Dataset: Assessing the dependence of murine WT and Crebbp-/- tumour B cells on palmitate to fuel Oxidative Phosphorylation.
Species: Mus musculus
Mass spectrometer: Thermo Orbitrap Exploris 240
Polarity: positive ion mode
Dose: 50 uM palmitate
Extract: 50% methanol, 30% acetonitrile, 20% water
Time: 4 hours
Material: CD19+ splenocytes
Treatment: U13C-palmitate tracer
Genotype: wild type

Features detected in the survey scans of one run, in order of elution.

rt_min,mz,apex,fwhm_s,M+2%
11.29,315.159,3.2e5,192,-
11.29,382.201,1.4e5,109,-
11.30,315.301,6.8e4,80,-
11.30,370.001,6.1e4,166,-
11.30,511.980,4.0e4,95,-
11.34,194.085,7.5e5,7,-
11.34,212.099,6.0e5,8,-
11.34,354.036,1.6e5,187,-
11.35,133.097,1.2e5,14,-
11.37,212.054,4.1e4,20,-
11.38,220.925,1.1e5,192,-
11.45,176.924,5.7e4,181,-
11.47,168.096,8.5e4,659,-
11.50,215.094,1.3e5,22,-
11.50,710.365,1.3e5,9,-
11.52,194.085,8.1e5,14,-
11.52,92.071,9.4e4,290,-
11.56,142.948,2.4e5,216,-
11.58,100.078,8.1e4,11,-
11.58,424.187,5.6e4,126,-
11.58,212.109,4.1e4,34,-
11.60,95.061,7.9e5,24,-
11.60,202.166,4.6e4,17,-
11.63,217.950,1.2e5,237,-
11.71,212.090,2.9e5,23,-
11.74,95.061,7.8e5,19,-
11.76,827.756,5.3e4,17,-
11.77,201.973,9.1e4,185,-
11.79,255.098,1.1e5,15,-
11.82,186.107,4.1e4,58,-
11.85,212.089,2.7e5,11,-
11.87,523.998,6.5e4,43,-
11.89,194.085,7.7e5,15,-
11.90,246.181,7.4e5,11,-
11.90,212.098,5.5e5,5,-
11.90,212.102,2.6e5,5,-
11.90,828.591,5.6e4,17,-
11.95,118.086,6.9e5,49,-
11.97,212.089,2.7e5,20,-
11.97,241.180,4.1e4,41,-
12.00,112.087,1.0e6,4,-
12.00,206.117,4.4e4,117,-
12.05,239.932,4.7e4,138,-
12.07,212.098,4.7e5,11,-
12.08,194.085,7.5e5,8,-
12.08,242.907,4.0e4,144,-
12.11,621.319,1.0e5,5,-
12.11,100.039,4.2e4,57,-
12.13,452.001,4.1e4,104,-
12.16,101.079,3.3e5,252,-
12.18,147.113,1.8e5,13,-
12.18,358.201,9.7e4,13,-
12.18,343.165,9.2e4,42,-
12.18,212.114,4.3e4,19,-
12.21,209.069,4.0e4,30,-
12.23,316.285,4.8e4,16,-
12.24,828.591,5.2e4,5,-
12.26,261.121,1.1e5,105,-
12.29,212.139,5.0e4,23,-
12.34,277.199,8.7e4,346,-
12.34,238.643,8.7e4,16,-
12.35,212.088,2.5e5,20,-
12.37,621.570,1.0e5,7,-
12.39,175.119,7.0e5,4,-
12.40,828.424,6.7e4,11,-
12.43,194.085,7.8e5,5,-
12.43,212.102,2.7e5,24,-
12.45,118.086,7.5e5,33,-
12.45,383.218,6.5e5,345,-
12.45,276.196,4.1e5,461,-
12.45,241.155,3.0e5,501,-
12.45,353.207,1.2e5,273,-
12.45,226.180,8.8e4,300,-
12.45,299.258,6.8e4,5,-
12.45,283.165,6.8e4,5,-
12.45,271.227,5.8e4,19,-
12.45,212.109,5.7e4,22,-
12.45,482.405,4.1e4,93,-
12.50,176.122,9.5e5,5,-
12.50,175.133,4.8e4,56,-
12.52,175.114,1.1e5,7,-
12.53,89.071,4.8e4,319,-
12.53,354.024,4.4e4,155,-
12.56,186.124,2.7e5,76,-
12.56,212.138,5.1e4,45,-
12.58,175.124,1.2e5,14,-
12.58,130.098,1.1e5,14,-
12.58,158.092,1.0e5,10,-
12.58,127.098,7.7e4,9,-
12.58,709.649,6.6e4,23,-
12.58,262.144,4.4e4,80,-
12.58,157.108,4.0e4,12,-
12.60,176.116,3.2e5,13,-
12.60,175.115,1.7e5,8,-
12.60,197.101,1.2e5,13,-
12.60,128.082,1.2e5,260,-
12.60,177.123,8.4e4,13,-
12.60,828.424,5.8e4,12,-
12.61,238.107,4.2e4,57,-
12.65,161.107,3.6e5,6,-
12.65,213.101,1.0e5,7,-
12.65,597.295,5.3e4,10,-
12.68,95.061,8.0e5,73,-
12.70,172.153,4.4e4,132,-
12.71,212.089,2.8e5,33,-
12.71,710.364,7.8e4,20,-
12.73,175.133,5.1e4,30,-
12.73,126.055,4.6e4,152,-
12.74,161.107,3.3e5,5,-
12.78,252.049,4.4e4,35,-
12.81,212.088,3.0e5,32,-
12.82,198.906,5.9e4,127,-
12.82,223.955,5.6e4,152,-
12.84,194.085,7.8e5,18,-
12.84,828.257,7.0e4,13,-
12.84,212.109,5.7e4,24,-
12.84,212.079,4.7e4,14,-
12.84,621.695,4.3e4,11,-
12.84,169.097,4.1e4,168,-
12.86,175.123,1.7e5,147,-
12.87,161.107,3.3e5,80,-
12.89,621.444,4.7e4,20,-
12.92,212.052,5.3e4,57,-
12.97,118.086,6.7e5,44,-
12.99,212.089,3.0e5,21,-
12.99,100.074,4.9e4,25,-
13.02,251.054,5.9e4,126,-
13.02,538.163,4.9e4,23,-
13.03,331.945,4.5e4,148,-
13.03,407.187,4.3e4,23,-
13.05,343.165,1.3e5,123,-
13.05,621.319,5.5e4,14,-
13.08,709.935,9.7e4,11,-
13.12,194.085,8.2e5,10,-
13.16,212.110,5.5e4,26,-
13.18,335.158,6.3e4,53,-
13.20,291.069,1.1e5,191,-
13.23,212.090,2.3e5,6,-
13.25,212.089,2.7e5,32,-
13.26,95.061,7.5e5,8,-
13.28,212.100,5.0e5,13,-
13.28,212.103,2.5e5,13,-
13.28,710.222,6.9e4,19,-
13.29,194.085,8.2e5,17,-
13.39,828.591,5.1e4,8,-
13.39,209.069,4.5e4,124,-
13.39,343.666,4.3e4,93,-
13.41,118.086,6.3e5,10,-
13.42,212.088,2.4e5,14,-
13.42,621.319,6.9e4,6,-
13.42,313.934,6.4e4,106,-
13.46,193.095,1.4e5,130,-
13.46,256.984,5.6e4,104,-
13.46,164.067,4.5e4,193,-
13.49,311.945,4.1e4,130,-
13.51,828.257,6.8e4,12,-
13.51,256.166,5.4e4,47,-
13.57,275.091,8.8e4,179,-
13.57,432.888,4.4e4,162,-
13.60,90.091,3.7e5,121,-
13.62,112.087,1.0e6,5,-
13.64,194.085,9.9e5,21,-
13.64,95.061,7.5e5,14,-
13.64,301.147,2.3e5,154,-
13.64,176.092,9.0e4,297,-
13.64,175.133,5.3e4,92,-
13.65,709.649,4.9e4,10,-
13.67,212.138,5.5e4,26,-
13.75,139.018,1.9e5,278,-
13.75,252.049,4.9e4,44,-
13.80,100.074,4.6e4,12,-
13.81,212.089,2.9e5,28,-
13.81,482.216,4.0e4,8,-
13.81,828.591,4.0e4,5,-
13.83,212.089,2.5e5,22,-
13.83,827.923,4.3e4,14,-
13.84,378.901,4.5e4,63,-
13.86,512.734,4.5e4,87,-
13.88,346.982,5.9e4,100,-
13.88,257.968,4.6e4,79,-
13.88,102.091,4.4e4,113,-
13.88,212.054,4.2e4,21,-
13.89,125.038,4.3e4,184,-
13.91,290.035,9.6e4,157,-
13.91,406.203,8.9e4,147,-
13.92,212.099,5.5e5,5,-
13.92,212.103,2.5e5,4,-
13.94,194.085,9.2e5,13,-
13.96,97.991,2.7e5,278,-
13.97,118.086,6.5e5,34,-
13.99,212.089,2.9e5,23,-
14.01,710.078,8.0e4,17,-
14.02,511.733,2.6e5,121,-
14.02,179.990,4.7e4,145,-
14.04,280.984,5.1e4,111,-
14.07,196.080,6.0e4,193,-
14.09,194.085,8.5e5,16,-
14.09,290.123,3.3e5,225,-
14.10,503.230,8.0e4,19,-
14.10,407.187,5.1e4,10,-
14.12,292.142,2.1e5,282,-
14.12,545.999,5.1e4,72,-
14.12,710.365,4.5e4,13,-
14.12,252.049,4.1e4,16,-
14.14,233.968,7.2e4,67,-
14.15,197.017,9.3e4,94,-
14.15,274.994,7.5e4,99,-
14.15,447.161,5.0e4,91,-
14.17,161.107,2.7e5,140,-
14.19,212.099,5.7e5,5,-
14.20,454.870,5.2e4,82,-
14.20,258.097,4.9e4,81,-
14.20,124.041,4.8e4,11,-
14.22,351.938,9.8e4,63,-
14.23,512.235,1.3e5,105,-
14.23,174.001,5.1e4,77,-
14.25,446.169,8.2e4,129,-
14.27,137.984,5.3e4,97,-
14.28,194.085,9.2e5,4,-
14.28,709.935,9.9e4,9,-
14.30,95.061,7.9e5,69,-
14.30,118.086,6.4e5,22,-
14.32,476.196,4.5e4,10,-
14.33,123.040,2.8e5,236,-
14.33,212.089,2.6e5,36,-
14.35,502.728,1.8e5,93,-
14.36,274.057,7.1e4,153,-
14.36,143.040,4.4e4,83,-
14.38,198.001,8.6e4,118,-
14.40,250.994,4.9e4,95,-
14.43,250.051,6.5e5,131,-
14.43,212.089,2.6e5,38,-
14.43,236.073,1.7e5,226,-
14.45,407.193,1.1e5,68,-
14.45,212.137,5.0e4,34,-
14.46,273.960,1.0e5,96,-
14.46,124.041,4.1e4,20,-
14.48,122.006,7.8e4,174,-
14.48,656.253,6.8e4,32,-
14.50,194.085,8.6e5,10,-
14.50,118.086,6.8e5,24,-
14.50,119.040,7.7e4,70,-
14.50,375.938,5.2e4,66,-
14.50,126.055,5.1e4,22,-
14.51,445.165,5.0e5,131,-
14.51,461.139,6.2e4,106,-
14.51,274.944,6.0e4,61,-
14.51,828.090,4.3e4,36,-
14.53,450.011,4.2e4,74,-
14.54,219.983,4.8e4,47,-
14.54,621.319,4.2e4,15,-
14.56,212.139,4.6e4,9,-
14.58,397.184,4.8e5,118,-
14.58,374.904,9.5e4,71,-
14.58,252.049,4.7e4,37,-
14.61,474.234,4.6e4,28,-
14.61,292.643,4.5e4,29,-
14.61,291.127,4.4e4,123,-
14.63,405.200,3.7e5,256,-
14.63,397.686,1.5e5,112,-
14.63,297.960,6.6e4,83,-
14.63,421.174,6.2e4,201,-
14.66,194.085,8.5e5,6,-
14.66,339.621,6.9e4,15,-
14.69,212.099,5.0e5,4,-
14.69,263.146,2.3e5,113,-
14.69,96.957,1.1e5,184,-
14.71,406.691,4.4e5,123,-
14.71,600.284,3.2e5,81,-
14.72,296.926,1.2e5,32,-
14.72,238.898,5.7e4,19,-
14.74,203.085,8.2e4,199,-
14.74,362.898,8.1e4,17,-
14.76,128.954,7.4e5,10,-
14.76,601.288,8.2e4,65,-
14.76,242.907,4.8e4,32,-
14.76,398.187,4.3e4,8,-
14.77,162.929,1.6e5,29,-
14.77,376.018,4.9e4,28,-
14.77,100.078,4.5e4,24,-
14.79,194.085,7.9e5,15,-
14.79,356.006,6.2e4,57,-
14.79,175.133,4.3e4,21,-
14.81,164.930,2.8e5,19,-
14.81,218.949,1.0e5,22,-
14.81,120.972,6.9e4,32,-
14.81,222.920,5.8e4,30,-
14.81,136.950,4.2e4,30,-
14.82,202.922,2.5e5,22,-
14.82,212.101,2.1e5,10,-
14.82,144.927,6.1e4,20,-
14.82,244.903,4.1e4,18,-
14.82,184.920,4.0e4,17,-
14.84,112.087,1.0e6,27,-
14.84,186.944,1.8e5,19,-
14.84,226.937,1.5e5,14,-
14.84,140.972,7.3e4,20,-
14.84,204.923,4.7e4,17,-
14.84,260.880,4.4e4,21,-
14.85,186.912,2.5e5,16,-
14.85,296.052,1.9e5,18,-
14.85,180.964,1.1e5,12,-
14.85,340.041,4.8e4,24,-
14.85,284.921,4.8e4,16,-
14.85,306.903,4.7e4,8,-
14.87,268.893,2.0e5,15,-
14.87,292.908,1.5e5,11,-
14.89,226.904,2.2e5,15,-
14.89,266.897,1.9e5,9,-
14.89,362.023,1.5e5,14,-
14.89,308.886,1.3e5,10,-
14.89,358.880,1.1e5,10,-
14.89,402.016,8.7e4,10,-
14.89,206.943,7.4e4,9,-
14.89,710.221,5.5e4,14,-
14.90,118.086,6.5e5,15,-
14.90,484.896,1.4e5,10,-
14.90,464.845,9.6e4,8,-
14.90,312.908,9.2e4,8,-
14.90,250.892,7.2e4,12,-
14.90,332.869,7.1e4,9,-
14.90,398.873,7.0e4,11,-
14.90,414.850,6.4e4,11,-
14.90,290.884,6.4e4,10,-
14.90,438.859,5.8e4,8,-
14.90,212.108,4.7e4,24,-
14.90,690.806,4.5e4,8,-
14.90,467.988,4.1e4,11,-
14.92,95.061,7.5e5,8,-
14.92,374.858,1.1e5,10,-
14.92,378.880,1.1e5,8,-
14.92,444.851,7.1e4,7,-
14.92,480.822,6.3e4,8,-
14.92,546.794,6.0e4,8,-
14.92,570.809,5.8e4,7,-
14.92,460.841,5.5e4,8,-
14.92,636.779,5.2e4,6,-
14.92,462.147,4.4e4,58,-
14.92,544.824,4.0e4,7,-
14.95,212.102,1.5e5,12,-
14.96,95.061,7.8e5,66,-
14.96,582.273,2.8e5,67,-
14.98,163.133,7.2e4,363,-
15.01,212.105,1.0e5,22,-
15.04,538.162,4.7e4,11,-
15.06,173.078,4.1e4,8,-
15.07,175.133,4.8e4,4,-
15.07,112.076,4.3e4,5,-
15.09,72.759,8.4e4,4,-
15.09,88.979,7.3e4,4,-
15.10,203.081,3.4e5,663,-
15.10,186.124,2.8e5,97,-
15.10,128.933,1.3e5,4,-
15.10,85.221,7.5e4,4,-
15.10,464.845,6.0e4,10,-
15.10,84.045,5.4e4,149,-
15.12,843.306,2.6e5,7,-
15.12,579.866,1.3e5,12,-
15.12,292.921,1.1e5,13,-
15.12,312.908,9.9e4,15,-
15.12,781.806,7.8e4,13,-
15.12,185.115,7.1e4,12,-
15.12,95.219,4.9e4,5,-
15.13,643.839,6.4e5,11,-
15.13,234.910,6.2e5,9,-
15.13,274.900,4.0e5,10,-
15.13,274.918,3.0e5,14,-
15.13,168.941,3.0e5,11,-
15.13,340.867,2.0e5,6,-
15.13,802.786,1.9e5,10,-
15.13,528.856,1.7e5,12,-
15.13,602.349,1.6e5,9,-
15.13,317.916,1.5e5,9,-
15.13,616.816,1.1e5,8,-
15.13,497.856,1.1e5,12,-
15.13,530.817,8.3e4,14,-
15.13,120.972,5.5e4,7,-
15.13,84.964,5.3e4,6,-
15.15,769.812,1.0e6,9,-
15.15,592.805,8.3e5,10,-
15.15,212.033,7.6e5,15,-
15.15,749.803,3.7e5,9,-
15.15,581.838,3.3e5,10,-
15.15,759.323,2.9e5,10,-
15.15,844.777,2.9e5,11,-
15.15,381.904,2.8e5,12,-
15.15,717.332,2.7e5,9,-
15.15,687.803,2.2e5,8,-
15.15,885.297,2.2e5,6,-
15.15,826.740,2.1e5,10,-
15.15,740.817,1.7e5,8,-
15.15,550.838,1.6e5,8,-
15.15,226.993,1.6e5,9,-
15.15,256.059,1.5e5,17,-
15.15,603.821,1.5e5,9,-
15.15,252.025,1.5e5,11,-
15.15,308.886,1.1e5,14,-
15.15,85.221,1.1e5,4,-
15.15,186.957,1.1e5,11,-
15.15,82.090,1.0e5,11,-
